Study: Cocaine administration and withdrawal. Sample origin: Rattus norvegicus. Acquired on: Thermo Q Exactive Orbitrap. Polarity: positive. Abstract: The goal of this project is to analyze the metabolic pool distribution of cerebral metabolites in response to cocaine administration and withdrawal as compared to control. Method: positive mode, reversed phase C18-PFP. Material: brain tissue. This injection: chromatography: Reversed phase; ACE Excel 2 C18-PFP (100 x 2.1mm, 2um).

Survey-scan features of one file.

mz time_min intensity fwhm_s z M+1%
185.1 2.56 6.7e6 2 - -
368.8 2.56 2.6e6 2 1 19
201.9 2.56 8.6e5 2 1 13
261.2 2.56 3.6e5 2 1 17
207.1 2.56 1.8e5 3 - -
724.0 2.56 1.7e5 2 - -
190.1 2.57 1.3e6 2 1 12
201.3 2.57 2.2e5 3 - -
536.0 2.57 1.9e5 3 - -
150.2 2.58 2.4e5 9 - -
531.6 2.60 1.6e5 3 - -
415.8 2.62 2.5e5 2 1 27
567.0 2.62 3.9e5 2 1 18
357.0 2.62 3.7e5 2 1 19
401.8 2.63 6.1e5 3 1 21
453.8 2.63 1.6e5 3 - -
344.1 2.64 5.5e5 2 1 20
569.1 2.65 9.6e5 2 1 18
427.1 2.65 2.3e5 2 - -
235.2 2.65 1.2e6 2 1 18
627.8 2.67 2.8e5 2 - -
267.9 2.68 2.2e5 2 1 17
251.1 2.68 2.1e5 2 1 16
564.0 2.69 2.2e5 1 - -
302.3 2.70 1.9e5 2 1 21
751.4 2.70 2.0e5 2 - -
200.1 2.71 4.8e7 2 1 11
362.0 2.71 3.7e6 2 1 19
398.7 2.71 1.2e6 2 1 33
400.8 2.71 7.6e5 2 1 32
398.0 2.71 2.8e5 3 - -
154.2 2.71 2.7e5 2 - -
343.8 2.71 1.7e5 2 1 22
699.0 2.72 2.9e5 3 - -
559.5 2.73 3.6e5 2 - -
656.1 2.74 6.6e5 2 - -
656.6 2.75 4.0e6 3 - -
525.5 2.75 1.9e6 2 - -
875.0 2.75 1.5e6 3 - -
438.0 2.75 1.6e5 3 - -
503.0 2.76 6.8e5 2 1 8
670.1 2.76 5.1e5 3 - -
245.1 2.77 3.0e5 2 1 19
539.1 2.77 4.8e5 2 1 24
591.8 2.77 1.7e5 3 - -
550.3 2.78 2.9e5 2 1 17
740.0 2.79 8.5e5 2 - -
166.1 2.79 1.8e5 8 - -
388.2 2.80 6.1e5 2 1 15
592.3 2.80 5.7e5 2 - -
986.1 2.80 2.7e5 2 - -
970.4 2.81 6.9e5 4 1 8
652.2 2.81 2.1e5 4 - -
808.7 2.81 7.2e5 3 - -
970.0 2.82 7.1e5 2 1 52
190.1 2.82 2.8e5 2 1 12
673.0 2.82 1.8e5 2 - -
510.2 2.84 6.4e5 3 - -
509.9 2.84 6.0e5 3 - -
679.5 2.84 3.3e5 3 1 27
377.3 2.85 5.2e6 2 1 18
752.6 2.85 3.9e5 2 1 41
508.2 2.86 1.7e5 2 - -
846.5 2.86 1.7e5 2 - -
860.4 2.86 2.0e5 1 1 77
717.5 2.86 1.8e5 2 - -
574.0 2.86 1.7e5 3 - -
594.2 2.87 1.8e5 3 - -
822.7 2.88 1.6e5 4 - -
592.6 2.88 2.8e6 2 - -
789.7 2.88 1.4e6 3 - -
674.7 2.88 2.6e5 3 - -
793.2 2.89 7.6e5 2 1 17
474.2 2.89 6.2e5 2 - -
506.4 2.89 5.9e5 2 - -
634.8 2.89 5.6e5 3 - -
669.7 2.89 1.6e5 2 1 36
972.9 2.90 4.9e5 2 - -
624.6 2.90 3.3e5 2 - -
667.1 2.90 2.4e5 2 - -
811.0 2.90 2.4e5 4 - -
973.6 2.90 1.9e5 2 - -
375.2 2.91 1.7e5 2 1 38
246.0 2.92 8.7e6 2 1 10
818.6 2.92 2.8e6 2 - -
817.8 2.92 3.1e5 3 - -
488.7 2.92 2.4e5 2 - -
244.0 2.92 9.6e6 2 1 14
655.0 2.92 1.7e6 3 - -
818.1 2.92 1.4e6 4 - -
546.0 2.92 6.8e5 2 - -
675.8 2.92 4.6e5 3 1 8
900.6 2.92 3.6e5 2 1 30
866.1 2.92 2.3e5 2 1 57
96.2 2.92 2.0e5 2 - -
540.9 2.93 2.2e5 4 - -
641.9 2.93 2.0e5 3 - -
197.1 2.93 1.6e5 2 - -
878.0 2.93 6.3e5 4 1 23
642.1 2.93 3.4e5 2 - -
195.9 2.93 2.5e5 2 - -
855.6 2.93 2.2e5 3 - -
540.7 2.93 1.6e5 5 - -
513.9 2.93 1.6e5 4 - -
877.3 2.94 1.8e6 3 - -
702.4 2.95 3.2e6 2 - -
585.5 2.95 7.3e5 2 1 9
432.3 2.95 4.5e5 2 1 21
748.1 2.95 2.4e5 3 1 28
648.8 2.95 2.4e5 3 - -
702.0 2.96 9.2e5 2 - -
734.6 2.96 2.1e5 2 - -
599.6 2.97 3.8e6 3 - -
799.1 2.97 2.3e6 2 - -
479.9 2.97 7.4e5 2 - -
798.4 2.97 2.9e5 2 - -
638.5 2.98 3.0e5 2 - -
850.9 2.98 1.9e5 2 1 69
511.1 2.98 1.7e5 2 1 19
724.1 2.98 1.6e5 5 1 41
909.9 2.99 3.5e5 3 1 64
682.9 3.00 8.2e5 3 - -
595.6 3.00 7.4e5 2 - -
708.7 3.00 2.8e5 2 1 34
546.9 3.00 1.8e5 4 - -
546.3 3.00 2.8e5 3 - -
794.0 3.01 8.7e5 4 1 80
477.0 3.01 5.0e5 2 - -
583.4 3.01 3.1e5 2 1 24
596.1 3.02 2.7e6 2 - -
729.2 3.02 5.8e5 2 1 21
590.2 3.02 3.7e5 2 1 23
214.1 3.02 2.5e5 2 1 16
971.5 3.02 2.4e5 3 - -
787.2 3.02 2.6e5 3 1 32
237.2 3.02 1.6e5 2 1 20
786.5 3.03 3.3e5 3 - -
558.3 3.04 6.0e5 3 - -
679.3 3.04 5.7e5 3 1 12
754.5 3.04 2.2e6 2 - -
603.8 3.04 1.2e6 2 1 8
905.3 3.04 2.8e5 3 1 43
753.8 3.04 2.8e5 2 - -
543.7 3.04 2.2e5 3 - -
767.6 3.06 1.1e6 2 - -
639.7 3.06 6.3e5 2 - -
767.1 3.06 2.6e5 3 - -
548.5 3.06 1.9e5 2 - -
771.1 3.06 1.1e6 2 - -
959.2 3.06 5.3e5 3 - -
617.1 3.06 2.8e5 2 - -
641.4 3.06 1.6e5 3 - -
476.3 3.07 4.4e5 2 1 25
735.9 3.07 3.6e5 4 - -
616.8 3.07 2.8e5 3 1 15
980.9 3.07 2.8e5 3 1 40
741.9 3.08 1.6e5 2 1 73
736.2 3.08 8.4e5 3 - -
589.1 3.08 3.7e5 2 - -
591.7 3.08 1.6e5 2 1 32
981.4 3.09 2.5e5 3 1 19
761.5 3.10 2.4e6 2 - -
753.8 3.10 2.0e5 4 - -
774.5 3.10 1.8e5 3 - -
609.4 3.10 1.3e6 2 - -
753.3 3.10 3.0e5 2 - -
813.0 3.10 2.8e5 3 - -
732.8 3.10 2.7e5 4 - -
651.0 3.10 2.6e5 2 - -
813.6 3.11 7.9e5 2 1 65
815.0 3.11 3.0e5 2 - -
139.2 3.12 6.1e5 2 1 10
760.9 3.12 5.4e5 2 - -
449.6 3.12 3.9e5 2 1 17
160.2 3.12 3.9e5 2 1 17
376.1 3.12 2.8e5 2 1 22
652.0 3.12 2.8e5 2 - -
239.2 3.12 2.5e5 2 1 22
828.7 3.12 2.4e5 3 1 35
976.3 3.12 2.1e5 3 1 25
786.0 3.12 1.6e5 2 1 33
234.1 3.12 5.7e6 2 1 10
217.2 3.12 3.5e6 2 1 12
586.3 3.12 2.3e5 3 1 14
455.0 3.12 1.6e5 2 1 25
811.0 3.13 2.8e5 2 1 18
662.5 3.14 4.1e5 2 1 15
663.0 3.14 2.7e5 3 - -
822.8 3.14 2.7e5 4 1 30
684.3 3.14 2.0e5 2 1 26
855.2 3.14 1.8e5 2 - -
758.0 3.14 1.4e6 2 - -
757.3 3.14 3.7e5 2 - -
606.5 3.15 9.2e5 2 1 4
752.0 3.15 4.6e5 2 - -
716.3 3.16 7.3e5 2 - -
894.8 3.16 4.9e5 2 - -
908.7 3.16 1.9e5 2 1 35
895.4 3.16 3.8e5 3 1 13
597.1 3.16 2.8e5 2 - -
720.1 3.17 4.9e5 2 - -
720.8 3.18 2.0e5 4 - -
307.3 3.18 1.9e5 2 1 16
520.3 3.18 3.3e5 2 1 27
815.6 3.20 1.6e5 3 - -
721.9 3.20 9.4e5 3 - -
902.2 3.21 8.8e5 2 - -
601.7 3.21 3.3e5 3 1 19
763.0 3.22 3.6e5 3 - -
96.8 3.23 8.2e5 50 - -
599.4 3.23 2.4e5 2 - -
898.6 3.24 6.1e5 2 - -
719.1 3.24 5.7e5 2 - -
223.0 3.24 2.2e5 2 1 20
994.6 3.26 2.7e5 2 1 32
564.3 3.28 2.6e5 2 1 31
741.0 3.29 3.0e5 2 - -
741.7 3.29 2.7e5 2 - -
151.1 3.32 1.5e6 2 1 16
753.2 3.32 2.7e5 3 1 21
150.2 3.33 1.6e5 2 - -
608.3 3.37 2.3e5 2 1 32
313.3 3.37 2.2e5 3 1 8
760.7 3.38 1.9e5 3 - -
760.0 3.38 1.6e5 2 - -
817.7 3.39 2.5e5 3 - -
817.1 3.40 4.0e5 2 1 33
204.2 3.41 3.4e5 2 1 21
247.2 3.41 1.9e5 2 1 16
470.0 3.42 4.9e5 2 1 30
453.4 3.42 4.5e5 2 1 31
475.4 3.42 1.8e5 2 1 28
652.3 3.45 1.6e5 2 1 33
335.2 3.45 1.6e5 2 - -
181.2 3.47 9.5e6 2 - -
182.2 3.47 2.7e6 2 1 14
197.3 3.47 1.6e6 3 - -
203.1 3.47 8.9e5 2 - -
360.7 3.47 5.4e5 2 - -
382.9 3.47 2.9e5 2 - -
361.7 3.47 2.8e5 2 - -
737.4 3.47 2.7e5 3 - -
377.8 3.47 2.7e5 2 - -
204.2 3.47 2.5e5 2 - -
596.9 3.47 2.1e5 2 - -
595.0 3.47 2.1e5 2 - -
383.9 3.47 1.9e5 2 1 30
594.1 3.47 1.8e5 3 - -
595.9 3.47 1.7e5 2 - -
597.9 3.47 1.7e5 2 1 40
198.0 3.48 1.2e7 2 1 23
180.3 3.48 1.9e6 2 - -
135.2 3.48 5.1e5 3 - -
151.2 3.48 3.1e5 4 - -
167.2 3.48 2.6e5 3 - -
270.0 3.48 2.5e5 2 1 31
737.8 3.48 3.2e5 2 - -
850.1 3.50 6.4e5 3 - -
708.5 3.50 2.4e5 5 - -
357.3 3.52 3.7e5 2 - -
389.3 3.54 1.6e5 2 - -
379.4 3.59 3.8e5 2 1 7
401.4 3.66 3.4e5 2 - -
280.3 3.69 1.9e5 2 1 30
151.2 3.70 1.6e6 2 1 13
300.0 3.70 3.2e5 2 1 24
150.1 3.71 6.7e6 2 - -
298.9 3.71 7.3e5 2 - -
167.0 3.71 5.0e5 2 1 21
182.0 3.71 4.0e5 3 - -
298.0 3.71 1.6e5 2 - -
172.2 3.71 1.6e5 2 - -
149.3 3.71 4.4e5 2 - -
423.4 3.71 2.5e5 2 1 12
163.2 3.73 2.2e5 3 - -
378.1 3.73 1.9e5 2 - -
180.1 3.74 7.3e5 3 - -
916.5 3.74 2.2e5 3 1 63
445.4 3.77 4.4e5 2 1 9
849.2 3.79 7.6e5 2 1 7
171.2 3.80 2.0e6 3 1 11
243.1 3.80 4.8e5 2 1 17
340.9 3.80 1.6e5 2 1 21
848.8 3.80 2.9e5 3 - -
301.2 3.86 4.9e5 2 - -
603.9 3.86 4.8e5 2 1 48
302.2 3.86 3.2e5 2 - -
320.0 3.86 3.0e5 2 1 34
319.0 3.87 6.0e5 2 - -
602.9 3.87 5.6e5 2 - -
489.4 3.87 3.1e5 2 1 10
300.3 3.87 1.8e5 2 - -
195.9 3.88 2.3e5 8 - -
90.1 3.90 6.8e5 154 - -
511.5 3.91 3.3e5 2 1 20
116.2 3.92 1.8e5 143 - -
533.4 3.95 2.6e5 2 - -
220.1 3.96 1.7e5 2 1 26
555.6 3.99 2.8e5 2 - -
366.3 4.01 1.6e6 2 1 23
577.5 4.02 2.5e5 2 1 49
957.6 4.05 2.3e5 4 1 30
599.5 4.06 2.5e5 2 - -
139.2 4.10 2.0e6 2 1 9
212.1 4.10 5.1e5 2 - -
195.2 4.10 2.7e5 2 - -
841.2 4.11 3.4e5 3 - -
846.3 4.12 8.9e5 2 - -
840.8 4.12 5.7e5 3 - -
643.7 4.12 2.0e5 2 1 15
435.1 4.12 1.7e5 2 - -
846.9 4.13 2.2e5 2 1 76
908.9 4.13 7.7e5 2 1 23
908.1 4.13 2.7e5 3 - -
96.0 4.15 1.7e5 7 - -
450.0 4.16 2.1e5 3 1 25
464.4 4.18 2.1e5 2 1 20
811.5 4.19 2.7e5 2 - -
812.1 4.19 1.8e5 2 - -
806.0 4.20 2.9e5 2 1 16
479.2 4.20 1.7e5 2 - -
864.9 4.21 5.5e5 2 1 30
869.9 4.21 3.3e5 3 1 31
870.4 4.22 6.9e5 3 1 14
938.1 4.22 2.1e5 3 - -
939.7 4.23 2.2e5 3 1 47
493.9 4.23 2.1e5 2 - -
937.6 4.23 1.8e5 3 - -
999.3 4.24 2.4e5 3 - -
999.6 4.24 2.4e5 2 - -
508.5 4.26 2.6e5 2 1 14
523.2 4.28 2.1e5 2 1 8
977.6 4.29 4.8e5 2 - -
966.3 4.29 2.4e5 3 - -
971.9 4.29 3.5e5 3 1 37
161.1 4.29 1.8e5 3 - -
966.8 4.29 1.8e5 3 - -
979.0 4.29 1.6e5 3 1 94
537.9 4.30 2.9e5 3 - -
552.6 4.32 2.7e5 2 - -
567.3 4.34 2.5e5 2 - -
582.0 4.36 2.4e5 2 - -
596.6 4.38 1.8e5 2 - -
920.3 4.39 3.9e5 2 1 48
915.0 4.39 2.3e5 3 - -
908.9 4.39 2.3e5 2 1 42
611.5 4.39 2.1e5 4 1 26
914.7 4.40 2.4e5 3 - -
611.1 4.40 1.8e5 2 - -
470.1 4.45 1.6e5 2 1 28
242.0 4.48 2.6e6 2 1 15
225.2 4.48 1.1e6 2 - -
256.1 4.48 3.4e5 2 - -
865.6 4.48 2.3e5 3 1 27
257.0 4.48 1.6e5 3 - -
871.1 4.48 1.6e5 2 - -
226.1 4.50 1.4e6 2 - -
227.1 4.50 5.1e5 2 1 15
209.2 4.50 4.7e5 2 - -
199.2 4.50 3.6e5 2 1 23
540.0 4.50 1.9e5 2 1 25
208.2 4.50 1.8e5 2 - -
551.1 4.51 1.6e5 2 1 51
562.2 4.52 1.8e5 2 1 38
573.1 4.54 1.6e5 3 1 35
889.8 4.56 2.2e5 3 - -
595.1 4.56 1.7e5 3 1 33
895.2 4.56 1.7e5 3 - -
96.1 4.57 1.8e5 7 - -
208.1 4.60 1.7e5 2 - -
223.1 4.61 1.9e5 2 1 24
541.3 4.64 1.6e5 2 1 52
550.2 4.64 1.8e5 2 - -
567.8 4.66 1.9e5 2 1 45
576.7 4.67 2.2e5 2 1 51
585.5 4.68 2.0e5 2 - -
594.2 4.69 2.3e5 2 1 58
603.1 4.69 1.9e5 2 - -
256.0 4.70 8.2e5 2 1 15
239.2 4.70 3.2e5 2 - -
620.6 4.71 1.8e5 2 - -
612.0 4.71 1.7e5 2 - -
158.2 4.73 8.5e5 2 1 11
396.1 4.74 3.5e5 3 1 20
228.2 4.77 1.6e5 2 - -
279.2 4.77 3.2e5 2 1 22
102.2 4.79 3.3e5 76 - -
244.2 4.79 1.9e5 2 - -
225.3 4.85 6.9e5 2 1 15
186.3 4.88 3.9e5 2 - -
165.0 4.95 1.6e5 35 - -
209.2 4.95 6.3e5 2 1 15
179.2 4.97 1.0e6 2 - -
468.1 4.97 7.1e5 2 1 21
498.1 4.98 1.6e5 2 1 35
300.1 5.02 1.7e5 2 - -
271.1 5.05 1.6e5 2 - -
330.1 5.05 4.9e5 2 1 21
217.1 5.05 2.2e5 2 - -
335.2 5.05 2.1e5 2 1 24
